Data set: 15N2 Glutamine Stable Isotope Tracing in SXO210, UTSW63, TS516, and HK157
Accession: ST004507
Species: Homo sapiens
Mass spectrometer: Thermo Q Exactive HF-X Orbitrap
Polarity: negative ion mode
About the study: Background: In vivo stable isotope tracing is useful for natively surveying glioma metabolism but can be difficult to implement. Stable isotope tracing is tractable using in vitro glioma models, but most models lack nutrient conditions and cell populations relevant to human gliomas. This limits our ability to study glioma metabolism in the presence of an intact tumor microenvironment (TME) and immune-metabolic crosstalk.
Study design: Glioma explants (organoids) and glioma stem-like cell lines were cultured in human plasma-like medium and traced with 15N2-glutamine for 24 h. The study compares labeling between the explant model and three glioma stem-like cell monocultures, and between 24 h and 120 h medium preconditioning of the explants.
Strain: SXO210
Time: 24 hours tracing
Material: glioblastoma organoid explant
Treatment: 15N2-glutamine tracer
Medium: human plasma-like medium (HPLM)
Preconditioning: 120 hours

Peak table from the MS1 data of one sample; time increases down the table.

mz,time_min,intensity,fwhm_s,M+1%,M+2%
260.873,13.80,1.2e5,12,-,-
170.997,13.80,8.7e4,92,-,-
257.924,13.80,6.7e4,31,-,-
334.968,13.80,6.5e4,43,-,-
265.944,13.80,4.7e4,13,-,-
200.912,13.80,4.5e4,18,-,-
299.026,13.80,4.3e4,28,-,-
96.987,13.80,4.1e4,24,-,-
276.847,13.82,7.8e4,10,-,-
352.925,13.84,9.5e4,28,-,-
121.021,13.84,5.7e4,28,-,-
99.009,13.86,1.0e5,27,-,-
197.958,13.86,6.7e4,79,-,-
488.905,13.86,6.0e4,40,-,-
139.015,13.86,4.5e4,12,-,-
186.113,13.86,4.2e4,14,-,-
225.217,13.88,1.8e5,29,-,-
121.027,13.88,1.8e5,9,-,-
139.938,13.88,6.7e4,16,-,-
99.020,13.88,6.6e4,35,-,-
550.861,13.88,5.6e4,8,-,-
286.953,13.88,4.6e4,15,-,-
180.087,13.88,4.2e4,32,-,-
418.901,13.88,4.0e4,9,-,-
165.031,13.89,2.6e5,31,-,-
165.037,13.89,2.1e5,7,-,-
119.032,13.89,9.1e4,32,-,-
330.033,13.89,7.6e4,125,-,-
356.897,13.89,4.6e4,16,-,-
121.032,13.91,2.1e5,8,-,-
353.028,13.91,1.0e5,32,-,-
194.910,13.91,8.5e4,22,-,-
572.843,13.93,7.6e4,64,-,-
352.997,13.93,6.8e4,117,-,-
130.087,13.93,6.0e4,65,-,-
147.030,13.93,5.5e4,20,-,-
164.148,13.93,4.6e4,57,-,-
77.040,13.95,2.4e5,23,-,-
122.025,13.95,1.9e5,51,-,-
139.975,13.95,6.9e4,7,-,-
